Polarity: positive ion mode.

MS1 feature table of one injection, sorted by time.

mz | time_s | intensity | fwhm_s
111.981 | 748 | 1.1e1 | 3
101.011 | 748 | 9.1e0 | 3
100.959 | 748 | 9.1e0 | 5
101.071 | 748 | 1.4e1 | 5
140.957 | 749 | 9.1e0 | 9
201.971 | 749 | 7.2e0 | 4
215.884 | 749 | 6.1e0 | 3
130.007 | 749 | 1.0e1 | 5
481.309 | 750 | 5.7e0 | 4
146.980 | 750 | 5.1e0 | 2
117.958 | 750 | 1.4e1 | 5
337.271 | 753 | 8.1e0 | 4
112.964 | 753 | 9.7e0 | 5
141.961 | 754 | 4.2e1 | 5
241.884 | 754 | 2.0e1 | 12
424.383 | 754 | 8.1e0 | 3
115.963 | 755 | 2.7e1 | 3
182.963 | 755 | 2.2e1 | 5
101.507 | 755 | 1.0e1 | 10
102.509 | 755 | 5.1e0 | 5
101.070 | 756 | 1.3e1 | 12
101.007 | 756 | 9.0e0 | 3
137.964 | 758 | 1.3e1 | 4
146.980 | 758 | 8.1e0 | 5
336.307 | 758 | 8.1e0 | 4
112.518 | 758 | 2.8e1 | 17
141.965 | 759 | 4.6e1 | 3
115.966 | 759 | 3.0e1 | 6
140.996 | 759 | 2.9e1 | 14
140.956 | 759 | 1.0e1 | 8
556.437 | 760 | 1.0e1 | 7
117.962 | 761 | 1.8e1 | 4
366.357 | 761 | 9.3e0 | 5
143.963 | 762 | 4.6e1 | 9
156.995 | 762 | 9.1e0 | 2
482.385 | 762 | 6.1e0 | 5
128.954 | 762 | 1.9e1 | 18
424.362 | 762 | 1.5e1 | 3
130.011 | 762 | 1.4e1 | 4
451.363 | 762 | 9.1e0 | 5
113.017 | 763 | 2.2e1 | 5
140.470 | 763 | 7.1e0 | 5
185.988 | 763 | 6.1e0 | 4
145.959 | 763 | 1.8e1 | 4
380.324 | 763 | 9.1e0 | 4
286.908 | 764 | 7.1e0 | 8
242.886 | 764 | 6.1e0 | 4
407.340 | 765 | 1.3e1 | 4
178.985 | 765 | 9.1e0 | 3
101.007 | 765 | 8.9e0 | 10
100.012 | 766 | 1.8e1 | 5
113.967 | 766 | 2.8e1 | 5
243.887 | 767 | 2.2e1 | 8
137.963 | 767 | 1.2e1 | 5
336.305 | 767 | 9.1e0 | 6
165.981 | 767 | 1.8e1 | 3
130.009 | 767 | 1.1e1 | 5
284.914 | 767 | 1.0e1 | 3
100.955 | 767 | 7.1e0 | 2
588.346 | 767 | 7.0e0 | 5
110.956 | 767 | 5.4e0 | 5
429.320 | 768 | 3.0e1 | 7
141.956 | 768 | 2.4e1 | 4
130.964 | 768 | 1.2e1 | 4
184.985 | 768 | 5.1e1 | 12
145.951 | 768 | 2.0e1 | 4
178.992 | 768 | 9.1e0 | 5
512.413 | 769 | 1.2e1 | 4
102.508 | 769 | 6.1e0 | 3
468.389 | 769 | 1.6e1 | 8
101.075 | 769 | 1.6e1 | 6
125.968 | 769 | 1.3e1 | 5
137.968 | 770 | 1.1e1 | 3
245.876 | 770 | 7.1e0 | 4
100.011 | 770 | 1.3e1 | 7
114.017 | 771 | 7.1e0 | 12
385.288 | 772 | 1.9e1 | 6
335.275 | 772 | 1.2e1 | 4
429.326 | 772 | 2.5e1 | 6
115.964 | 773 | 2.6e1 | 12
178.988 | 773 | 1.0e1 | 3
158.001 | 774 | 1.6e1 | 4
130.972 | 775 | 1.1e1 | 5
109.520 | 775 | 6.1e0 | 6
143.963 | 776 | 3.4e1 | 4
223.991 | 776 | 1.8e1 | 19
117.962 | 776 | 1.4e1 | 9
126.966 | 776 | 8.1e0 | 5
112.954 | 776 | 6.1e0 | 3
109.966 | 776 | 5.1e0 | 2
363.308 | 776 | 2.1e1 | 10
142.993 | 776 | 1.6e1 | 7
154.960 | 777 | 8.1e0 | 7
182.968 | 777 | 3.5e1 | 6
509.284 | 777 | 2.0e1 | 5
137.965 | 777 | 1.6e1 | 9
141.961 | 778 | 3.4e1 | 4
158.966 | 778 | 3.2e1 | 5
141.987 | 778 | 2.6e1 | 5
101.008 | 778 | 8.1e0 | 10
182.196 | 779 | 7.1e0 | 3
113.968 | 779 | 3.1e1 | 4
429.320 | 779 | 2.2e1 | 5
473.324 | 779 | 1.5e1 | 3
366.369 | 779 | 1.3e1 | 5
244.887 | 779 | 9.1e0 | 4
407.330 | 779 | 8.1e0 | 5
114.015 | 779 | 8.1e0 | 5
149.026 | 779 | 8.1e0 | 6
154.969 | 780 | 1.5e1 | 3
380.336 | 780 | 1.0e1 | 3
101.963 | 780 | 9.0e0 | 5
284.911 | 781 | 1.1e1 | 5
408.364 | 781 | 2.4e1 | 7
263.238 | 781 | 6.1e0 | 5
243.886 | 782 | 3.5e1 | 11
509.281 | 782 | 2.3e1 | 3
165.987 | 782 | 1.5e1 | 5
394.352 | 783 | 1.0e1 | 3
113.964 | 783 | 2.4e1 | 5
113.016 | 784 | 3.4e1 | 22
341.252 | 784 | 1.0e1 | 7
145.961 | 784 | 2.2e1 | 3
130.010 | 784 | 6.5e0 | 5
223.983 | 785 | 1.2e1 | 4
100.957 | 785 | 6.1e0 | 6
100.014 | 785 | 1.5e1 | 4
385.286 | 785 | 1.3e1 | 6
149.023 | 785 | 9.1e0 | 4
380.345 | 785 | 7.2e0 | 5
364.345 | 786 | 1.7e1 | 7
101.510 | 786 | 1.1e1 | 3
102.507 | 786 | 8.1e0 | 5
153.959 | 787 | 7.1e0 | 4
178.995 | 788 | 9.1e0 | 8
140.992 | 788 | 3.6e1 | 5
158.965 | 789 | 2.8e1 | 11
380.331 | 789 | 1.1e1 | 4
182.967 | 789 | 3.4e1 | 8
244.884 | 789 | 6.1e0 | 8
100.012 | 790 | 1.7e1 | 14
101.508 | 791 | 1.3e1 | 7
140.996 | 792 | 3.8e1 | 30
111.520 | 793 | 5.5e1 | 43
184.988 | 793 | 4.6e1 | 4
169.979 | 793 | 1.0e1 | 5
141.959 | 793 | 3.0e1 | 4
258.899 | 793 | 1.0e1 | 5
408.360 | 793 | 8.1e0 | 6
546.397 | 793 | 7.1e0 | 6
128.960 | 794 | 1.2e1 | 3
111.981 | 794 | 6.1e0 | 6
570.444 | 794 | 7.1e0 | 4
417.247 | 795 | 1.9e1 | 4
158.005 | 796 | 1.4e1 | 8
184.986 | 796 | 5.4e1 | 6
141.979 | 796 | 5.0e1 | 4
115.967 | 797 | 3.4e1 | 17
113.965 | 797 | 2.5e1 | 23
130.009 | 797 | 6.1e0 | 5
128.952 | 797 | 1.0e1 | 6
526.434 | 798 | 1.5e1 | 4
182.966 | 799 | 3.5e1 | 4
101.504 | 799 | 1.1e1 | 3
223.987 | 799 | 1.5e1 | 3
178.989 | 800 | 7.1e0 | 12
417.237 | 800 | 1.9e1 | 14
101.069 | 800 | 1.2e1 | 4
158.002 | 800 | 1.0e1 | 5
130.966 | 800 | 8.1e0 | 6
142.992 | 802 | 1.3e1 | 4
144.984 | 802 | 1.2e1 | 6
138.974 | 802 | 1.2e1 | 10
184.987 | 803 | 5.0e1 | 4
158.966 | 803 | 2.9e1 | 7
353.269 | 803 | 1.4e1 | 5
532.372 | 803 | 6.1e0 | 4
165.991 | 804 | 2.0e1 | 13
143.961 | 804 | 5.0e1 | 45
102.507 | 804 | 5.1e0 | 5
117.966 | 805 | 1.7e1 | 5
491.169 | 805 | 1.5e1 | 6
130.962 | 805 | 8.5e0 | 4
100.012 | 806 | 1.7e1 | 6
102.089 | 807 | 7.1e0 | 6
154.961 | 807 | 1.3e1 | 3
101.069 | 808 | 1.7e1 | 4
125.968 | 808 | 1.0e1 | 4
112.520 | 808 | 2.7e1 | 5
158.962 | 808 | 2.3e1 | 2
100.954 | 808 | 9.1e0 | 5
452.409 | 809 | 6.1e0 | 5
245.884 | 809 | 1.5e1 | 4
184.989 | 810 | 5.2e1 | 4
241.885 | 810 | 2.3e1 | 3
285.905 | 810 | 6.1e0 | 4
113.015 | 811 | 2.9e1 | 26
100.010 | 811 | 1.6e1 | 9
202.995 | 812 | 6.1e0 | 2
110.019 | 812 | 2.6e1 | 23
113.967 | 812 | 1.9e1 | 5
224.988 | 812 | 7.1e0 | 7
140.997 | 813 | 4.2e1 | 4
243.887 | 813 | 3.6e1 | 13
184.986 | 813 | 5.4e1 | 4
417.247 | 813 | 1.3e1 | 4
101.973 | 813 | 7.4e0 | 2
112.517 | 814 | 3.5e1 | 17
145.959 | 814 | 2.5e1 | 4
165.986 | 814 | 1.6e1 | 5
482.414 | 814 | 1.2e1 | 5
157.998 | 814 | 1.0e1 | 7
158.968 | 814 | 2.5e1 | 5
113.962 | 814 | 1.6e1 | 3
101.964 | 815 | 9.1e0 | 3
186.974 | 815 | 3.5e1 | 8
146.988 | 815 | 7.1e0 | 4
102.030 | 815 | 7.1e0 | 2
110.017 | 816 | 2.7e1 | 4
137.962 | 816 | 1.2e1 | 9
290.609 | 816 | 1.3e1 | 4
422.377 | 816 | 9.1e0 | 6
101.508 | 817 | 1.4e1 | 2
138.979 | 817 | 1.2e1 | 9
143.962 | 818 | 5.5e1 | 16
245.879 | 818 | 2.0e1 | 10
408.358 | 818 | 8.1e0 | 3
158.963 | 818 | 2.5e1 | 9
286.914 | 818 | 1.2e1 | 4
834.618 | 818 | 6.1e0 | 5
113.515 | 819 | 8.1e0 | 4
906.663 | 819 | 6.1e0 | 5
100.015 | 820 | 1.7e1 | 10
100.953 | 820 | 6.1e0 | 7
302.984 | 820 | 2.3e1 | 4
241.889 | 821 | 1.6e1 | 7
537.215 | 821 | 1.3e1 | 3
178.983 | 821 | 9.1e0 | 3
270.096 | 821 | 2.6e1 | 7
117.958 | 821 | 1.5e1 | 9
338.346 | 821 | 6.1e0 | 6
312.265 | 822 | 4.5e1 | 13
284.913 | 822 | 1.6e1 | 8
101.505 | 822 | 9.1e0 | 7
224.998 | 822 | 8.1e0 | 6
483.267 | 822 | 3.2e1 | 9
290.609 | 822 | 1.5e1 | 6
144.981 | 822 | 1.0e1 | 6
128.955 | 822 | 1.0e1 | 3
113.017 | 823 | 3.3e1 | 8
223.987 | 823 | 2.3e1 | 9
541.183 | 823 | 2.2e1 | 5
878.620 | 823 | 1.4e1 | 3
505.250 | 823 | 4.7e1 | 14
186.977 | 823 | 3.7e1 | 7
113.967 | 823 | 2.8e1 | 3
466.262 | 823 | 1.7e1 | 6
537.189 | 823 | 1.6e1 | 6
399.310 | 823 | 1.5e1 | 8
112.967 | 824 | 6.4e0 | 6
483.276 | 824 | 3.1e1 | 7
110.018 | 824 | 2.5e1 | 18
256.917 | 825 | 1.4e1 | 5
554.435 | 825 | 7.1e0 | 4
167.985 | 825 | 9.1e0 | 4
143.961 | 826 | 5.3e1 | 5
243.888 | 826 | 4.2e1 | 13
245.885 | 826 | 1.7e1 | 5
422.376 | 827 | 1.5e1 | 3
110.977 | 827 | 8.2e0 | 3
186.982 | 828 | 3.4e1 | 7
145.958 | 828 | 2.9e1 | 10
101.070 | 828 | 2.2e1 | 9
790.576 | 828 | 1.5e1 | 8
137.962 | 828 | 1.2e1 | 5
114.017 | 828 | 9.3e0 | 8
336.319 | 829 | 1.8e1 | 5
245.883 | 830 | 2.2e1 | 7
142.993 | 830 | 2.1e1 | 4
112.086 | 830 | 8.1e0 | 2
524.380 | 830 | 2.4e1 | 4
340.355 | 830 | 2.1e1 | 4
473.338 | 830 | 1.0e1 | 5
103.962 | 830 | 5.2e0 | 8
243.885 | 831 | 4.1e1 | 4
241.889 | 831 | 2.1e1 | 8
862.678 | 831 | 8.1e0 | 5
284.906 | 831 | 1.2e1 | 4
482.402 | 831 | 1.1e1 | 4
313.909 | 832 | 1.4e1 | 3
125.973 | 832 | 9.1e0 | 8
435.268 | 832 | 6.1e0 | 4
223.987 | 832 | 2.3e1 | 7
156.991 | 832 | 1.3e1 | 4
702.537 | 832 | 1.1e1 | 5
394.345 | 832 | 8.1e0 | 4
795.534 | 832 | 8.1e0 | 7
452.393 | 833 | 1.5e1 | 7
746.562 | 833 | 1.3e1 | 6
385.277 | 833 | 8.1e0 | 4
526.433 | 833 | 1.0e1 | 6
716.554 | 833 | 7.1e0 | 4
167.982 | 834 | 9.1e0 | 7
731.547 | 834 | 6.1e0 | 2
100.965 | 834 | 7.1e0 | 8
140.996 | 835 | 4.3e1 | 32
576.551 | 835 | 5.8e0 | 6
186.977 | 835 | 3.6e1 | 10
100.012 | 836 | 2.3e1 | 5
101.508 | 836 | 1.3e1 | 4
128.955 | 836 | 9.1e0 | 5
124.961 | 836 | 7.1e0 | 3
564.559 | 836 | 6.1e0 | 9
413.288 | 836 | 5.1e0 | 5
113.966 | 837 | 2.2e1 | 12
178.994 | 837 | 7.1e0 | 3
707.499 | 837 | 7.1e0 | 3
158.963 | 837 | 2.3e1 | 10
156.986 | 837 | 1.0e1 | 5
622.579 | 837 | 6.1e0 | 4
878.641 | 838 | 9.1e0 | 4
244.892 | 838 | 8.1e0 | 4
112.085 | 838 | 7.1e0 | 7
113.018 | 839 | 3.1e1 | 4
241.884 | 839 | 2.0e1 | 13
144.984 | 839 | 1.8e1 | 11
466.418 | 839 | 9.1e0 | 4
101.010 | 839 | 8.1e0 | 2
160.981 | 839 | 6.1e0 | 4
715.164 | 839 | 6.1e0 | 5
422.387 | 840 | 1.3e1 | 4
245.878 | 840 | 2.6e1 | 11
633.408 | 840 | 6.1e0 | 3
658.495 | 841 | 1.5e1 | 7
112.085 | 841 | 7.1e0 | 7
482.410 | 841 | 9.1e0 | 6
145.956 | 842 | 2.8e1 | 11
110.020 | 842 | 2.2e1 | 13
158.967 | 842 | 2.2e1 | 4
137.967 | 842 | 9.4e0 | 5
795.529 | 842 | 8.1e0 | 4
566.560 | 842 | 7.1e0 | 4
223.986 | 842 | 2.3e1 | 2
746.548 | 842 | 1.2e1 | 3
282.908 | 842 | 9.1e0 | 4
140.954 | 842 | 7.7e0 | 3
568.582 | 843 | 1.0e1 | 4
834.599 | 843 | 1.7e1 | 3
452.419 | 843 | 1.1e1 | 5
790.578 | 844 | 1.3e1 | 4
113.963 | 845 | 1.5e1 | 6
165.996 | 845 | 1.2e1 | 4
263.237 | 846 | 1.3e1 | 6
112.089 | 846 | 1.1e1 | 3
244.895 | 846 | 1.1e1 | 5
590.563 | 846 | 7.1e0 | 6
141.959 | 846 | 2.2e1 | 5
250.866 | 846 | 7.1e0 | 3
592.585 | 846 | 6.1e0 | 3
337.273 | 847 | 1.2e1 | 9
796.546 | 847 | 7.1e0 | 3
165.991 | 847 | 1.8e1 | 6
408.369 | 848 | 9.1e0 | 6
291.890 | 848 | 9.1e0 | 4
314.909 | 848 | 7.1e0 | 5
421.349 | 848 | 6.9e0 | 6
241.885 | 849 | 2.3e1 | 5
110.016 | 849 | 2.1e1 | 10
592.570 | 849 | 1.3e1 | 4
125.973 | 849 | 1.1e1 | 5
636.638 | 849 | 7.1e0 | 4
115.964 | 849 | 2.7e1 | 6
182.194 | 849 | 1.5e1 | 4
526.417 | 850 | 1.4e1 | 7
566.545 | 850 | 1.0e1 | 4
244.892 | 850 | 9.3e0 | 5
178.987 | 850 | 7.1e0 | 4
378.357 | 850 | 1.3e1 | 4
554.441 | 850 | 1.0e1 | 6
716.524 | 851 | 6.1e0 | 4
102.509 | 851 | 5.1e0 | 6
504.448 | 851 | 6.1e0 | 4
144.986 | 852 | 1.2e1 | 6
114.018 | 852 | 8.8e0 | 6
571.462 | 852 | 7.1e0 | 4
165.987 | 853 | 2.0e1 | 7
243.886 | 853 | 4.8e1 | 15
101.070 | 853 | 2.4e1 | 15
141.984 | 854 | 4.8e1 | 7
137.969 | 854 | 9.1e0 | 4
575.535 | 854 | 5.2e0 | 6
182.966 | 854 | 3.8e1 | 5
101.505 | 854 | 1.1e1 | 7
526.430 | 854 | 1.0e1 | 3
620.606 | 854 | 8.1e0 | 2
426.410 | 854 | 6.9e0 | 5
185.984 | 854 | 5.1e0 | 5
658.533 | 855 | 1.7e1 | 6
578.567 | 856 | 1.4e1 | 3
534.500 | 856 | 1.1e1 | 4
